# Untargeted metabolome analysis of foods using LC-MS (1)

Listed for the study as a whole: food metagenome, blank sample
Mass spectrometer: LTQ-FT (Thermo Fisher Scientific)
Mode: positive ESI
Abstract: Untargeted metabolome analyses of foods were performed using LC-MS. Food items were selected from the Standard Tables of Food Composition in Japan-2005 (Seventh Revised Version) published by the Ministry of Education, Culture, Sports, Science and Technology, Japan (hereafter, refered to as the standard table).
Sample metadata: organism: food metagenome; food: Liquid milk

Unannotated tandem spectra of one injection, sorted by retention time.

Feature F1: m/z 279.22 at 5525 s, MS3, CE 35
over 40%:
261.265
10 to 40%:
243.246 221.121 162.970 183.119 203.057 165.090 209.263 237.205 215.243
up to 10%:
94.831 97.015 181.017 123.139

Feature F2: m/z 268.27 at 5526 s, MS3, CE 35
over 40%:
212.041
up to 10%:
252.232

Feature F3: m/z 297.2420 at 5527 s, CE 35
over 40%:
279.171
up to 10%:
239.091 196.920

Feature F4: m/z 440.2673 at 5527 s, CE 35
over 40%:
422.230 404.809 339.212
10 to 40%:
353.305 381.326 390.910 161.009 207.246 383.892 218.967
up to 10%:
344.103 275.267 155.824 176.867

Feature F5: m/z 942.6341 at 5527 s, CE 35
over 40%:
926.496
10 to 40%:
600.395 925.368 430.927 794.691 292.125 756.543 838.527
up to 10%:
313.128 907.570 342.879

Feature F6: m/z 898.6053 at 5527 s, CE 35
over 40%:
881.366 837.422 763.399 298.804
10 to 40%:
573.810 441.380 485.022 755.603 423.471
up to 10%:
840.097

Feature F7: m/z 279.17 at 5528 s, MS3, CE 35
over 40%:
261.267
10 to 40%:
221.025 237.197 165.130 233.114 243.121 141.127 168.815 135.185 147.046
up to 10%:
159.231 122.958 203.050 118.685

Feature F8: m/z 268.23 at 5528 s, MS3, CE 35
over 40%:
212.088
up to 10%:
252.145 184.096

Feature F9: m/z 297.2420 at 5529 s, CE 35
over 40%:
279.231
up to 10%:
237.214 260.993

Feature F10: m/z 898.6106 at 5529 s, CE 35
over 40%:
881.602 290.968
10 to 40%:
688.943 793.091 279.188 335.328 396.098 837.129 395.386

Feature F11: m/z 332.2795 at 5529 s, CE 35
over 40%:
279.251 261.214 314.804
10 to 40%:
284.331 283.010 313.873 156.038

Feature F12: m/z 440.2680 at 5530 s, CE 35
over 40%:
421.956
10 to 40%:
394.092 387.033 404.432 146.997 390.993 342.268 257.242 383.330 396.740 281.261 133.084 195.105 225.248

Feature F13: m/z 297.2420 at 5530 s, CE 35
over 40%:
280.235
up to 10%:
263.251 281.176

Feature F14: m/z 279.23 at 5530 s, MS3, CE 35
over 40%:
261.198 243.274
10 to 40%:
221.112 203.118 165.118 163.183 237.226
up to 10%:
223.155 147.076 137.118 97.077 118.874 182.942 181.107

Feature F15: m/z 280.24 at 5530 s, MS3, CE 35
over 40%:
262.140
10 to 40%:
252.425 121.275 95.212 141.779 165.067 116.723

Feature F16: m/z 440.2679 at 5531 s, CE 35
over 40%:
422.189 421.232 404.482 373.198 153.125
10 to 40%:
281.014 352.034 217.240 315.022 209.197 321.379 171.032 368.924 397.212

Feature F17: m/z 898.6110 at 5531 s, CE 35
over 40%:
881.414
10 to 40%:
555.165 445.542 353.174 334.958
up to 10%:
601.534 649.060 510.986 429.179 441.305 512.873 529.468 323.197 689.570

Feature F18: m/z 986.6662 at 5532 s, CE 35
over 40%:
292.903
10 to 40%:
705.376 969.379 572.619 750.539 968.441
up to 10%:
834.665

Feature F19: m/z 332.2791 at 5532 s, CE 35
over 40%:
279.315 314.166 315.057 182.968
10 to 40%:
209.088 221.240 283.006 205.226 313.242 261.258 222.995 287.256 180.904 300.883

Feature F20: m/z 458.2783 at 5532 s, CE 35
over 40%:
386.938 449.763 225.935 440.510 427.338 173.182
10 to 40%:
409.318 352.999 391.088 441.444 281.080 314.920 187.056
up to 10%:
439.440

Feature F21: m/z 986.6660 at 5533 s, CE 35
over 40%:
969.465 643.421
10 to 40%:
601.176

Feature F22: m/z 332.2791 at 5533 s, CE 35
over 40%:
314.166 279.237 314.889 301.168
10 to 40%:
296.972 323.385 265.210 211.072 291.092 156.028 221.154
up to 10%:
207.039 130.884 248.047

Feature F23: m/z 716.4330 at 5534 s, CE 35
over 40%:
699.263
10 to 40%:
595.310
up to 10%:
295.169 329.089

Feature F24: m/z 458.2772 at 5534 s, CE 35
over 40%:
387.276 449.771 440.493 441.495 398.139
10 to 40%:
322.144 412.258 209.833 439.359 403.961 378.214
up to 10%:
454.288

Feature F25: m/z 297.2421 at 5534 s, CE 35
over 40%:
280.202
10 to 40%:
281.052

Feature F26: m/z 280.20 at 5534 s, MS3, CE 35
over 40%:
262.243
10 to 40%:
244.374 201.364 170.348 136.013 238.231 98.084 168.270 224.107 116.144 251.689 188.150 112.666
up to 10%:
221.321

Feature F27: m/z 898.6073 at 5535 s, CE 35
over 40%:
882.637 881.514
10 to 40%:
291.275 838.246
up to 10%:
341.781 441.244 643.231 349.422 423.005

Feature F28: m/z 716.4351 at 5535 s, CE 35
over 40%:
699.323
10 to 40%:
595.332
up to 10%:
655.234

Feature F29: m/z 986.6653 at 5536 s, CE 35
over 40%:
969.426 405.412
10 to 40%:
469.163 335.306

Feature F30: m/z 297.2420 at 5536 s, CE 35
over 40%:
280.281
10 to 40%:
281.208

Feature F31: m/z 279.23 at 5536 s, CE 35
over 40%:
261.166 221.127
10 to 40%:
243.140 204.840 134.913 203.101 94.946
up to 10%:
197.135 148.999 187.211 165.032 147.170 270.281 155.174

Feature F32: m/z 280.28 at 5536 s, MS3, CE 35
over 40%:
262.211
10 to 40%:
234.410 192.295 238.516 122.041 209.871 151.153 152.159 203.161 244.317 155.980
up to 10%:
184.066

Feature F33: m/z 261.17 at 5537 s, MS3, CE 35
over 40%:
243.295
10 to 40%:
173.080 135.056 191.118
up to 10%:
92.955 219.546 148.967 163.502 105.017 86.928 215.022 241.601

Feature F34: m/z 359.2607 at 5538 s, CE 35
over 40%:
341.349
up to 10%:
265.191 247.186

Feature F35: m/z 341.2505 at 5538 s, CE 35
over 40%:
323.335
up to 10%:
247.300 305.255 295.214 168.976

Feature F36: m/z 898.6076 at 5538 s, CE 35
over 40%:
882.656
10 to 40%:
513.195 323.246 310.174 299.197 799.958
up to 10%:
881.442 645.348 530.271 484.868

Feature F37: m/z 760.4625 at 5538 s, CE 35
over 40%:
743.418
10 to 40%:
611.042 507.171
up to 10%:
283.039 503.473 702.423 397.344 742.173 639.503

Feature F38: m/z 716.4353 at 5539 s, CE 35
over 40%:
699.287 373.347 662.270 595.334
10 to 40%:
352.651 385.816 430.059 656.563 313.131 271.186 361.328 359.186
up to 10%:
311.163

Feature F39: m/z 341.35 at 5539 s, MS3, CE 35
over 40%:
323.469 233.203
10 to 40%:
251.258 247.411 181.482 191.361 313.484 245.570 135.254 158.851 185.319 199.056 241.281 157.231

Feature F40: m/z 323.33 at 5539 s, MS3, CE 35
over 40%:
305.340
10 to 40%:
247.467 168.983 108.584 182.906 239.170 191.117 245.014
up to 10%:
93.208 135.087 221.092 125.012 147.038 277.388

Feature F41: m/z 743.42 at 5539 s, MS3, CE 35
over 40%:
722.352
10 to 40%:
699.237 415.265

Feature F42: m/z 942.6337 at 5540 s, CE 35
over 40%:
925.491
up to 10%:
442.053 399.081 449.078 770.742 358.968 529.105

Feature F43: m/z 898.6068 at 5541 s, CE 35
over 40%:
881.394 882.346
up to 10%:
793.194 573.280 485.357 278.888 557.487 352.906 441.513 838.834 837.365 397.269 755.143

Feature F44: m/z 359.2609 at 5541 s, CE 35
over 40%:
341.281 251.157
10 to 40%:
265.197
up to 10%:
187.150

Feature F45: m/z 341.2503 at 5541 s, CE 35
over 40%:
323.359
up to 10%:
247.296 173.021 305.169 295.258

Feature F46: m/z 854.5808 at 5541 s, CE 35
over 40%:
837.442
10 to 40%:
512.004 291.073 423.315
up to 10%:
288.826 598.803 705.412 753.613 616.789 542.102 783.133 818.268 573.013

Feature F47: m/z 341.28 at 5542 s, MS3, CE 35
over 40%:
323.578
10 to 40%:
115.114 159.194 231.061 233.256 251.389 267.252 109.178 149.069
up to 10%:
192.961 135.161 200.216 163.420

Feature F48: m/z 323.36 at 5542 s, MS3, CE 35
over 40%:
305.368
10 to 40%:
247.122 169.058 245.279 287.377 124.959 277.117 179.019 183.104 167.287 239.228 295.359 151.064
up to 10%:
117.116

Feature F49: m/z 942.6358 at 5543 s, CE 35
over 40%:
925.639 925.022 723.761 695.030
10 to 40%:
799.505 511.379 513.276 408.776 305.218 475.256 406.131

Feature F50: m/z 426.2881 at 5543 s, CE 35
over 40%:
408.159
10 to 40%:
263.219 380.249 339.367 155.013 176.893 360.281 405.142 373.144 267.140
up to 10%:
139.076 300.076 396.315 216.076

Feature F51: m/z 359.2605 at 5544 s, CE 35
over 40%:
341.363
10 to 40%:
247.267
up to 10%:
265.166 315.160

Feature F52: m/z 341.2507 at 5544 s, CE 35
over 40%:
323.318
up to 10%:
245.028 305.204 205.202 299.832 167.165 247.168

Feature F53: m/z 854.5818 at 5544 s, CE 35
over 40%:
837.407
up to 10%:
661.858 542.498

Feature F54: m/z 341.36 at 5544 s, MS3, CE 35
over 40%:
251.386 233.187 323.208 173.015
10 to 40%:
186.901 201.100 247.113 259.357 277.308 165.151 109.094 267.354 161.038 305.432

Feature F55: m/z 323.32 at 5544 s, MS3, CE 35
over 40%:
305.247 169.094 295.458
10 to 40%:
183.205 157.049 245.130 143.032 167.247 165.160 197.034 205.252 185.011 217.042
up to 10%:
131.121

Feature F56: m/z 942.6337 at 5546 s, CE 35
over 40%:
925.492 716.816
10 to 40%:
573.253 881.144 642.735 600.695
up to 10%:
775.559 705.501 814.690 485.707 362.773 733.882

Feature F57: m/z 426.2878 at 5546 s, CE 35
over 40%:
408.107
10 to 40%:
409.138 385.026 281.057 403.421 292.855 325.256
up to 10%:
396.210 241.025

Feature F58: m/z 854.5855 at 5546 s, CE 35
over 40%:
837.385
10 to 40%:
836.426 513.305 510.124 557.495
up to 10%:
367.290 335.281 790.698 661.059 361.383 573.969 600.866 835.465

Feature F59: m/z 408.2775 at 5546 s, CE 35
over 40%:
391.161 286.686 390.227 373.039 191.092 150.844 359.162 341.205 292.994
10 to 40%:
140.932 120.867 358.438 183.164 225.229

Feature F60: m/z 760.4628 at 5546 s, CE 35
over 40%:
743.228
10 to 40%:
265.104 373.057
up to 10%:
724.461 375.316 743.876 710.151 655.294 639.067 656.362 297.050
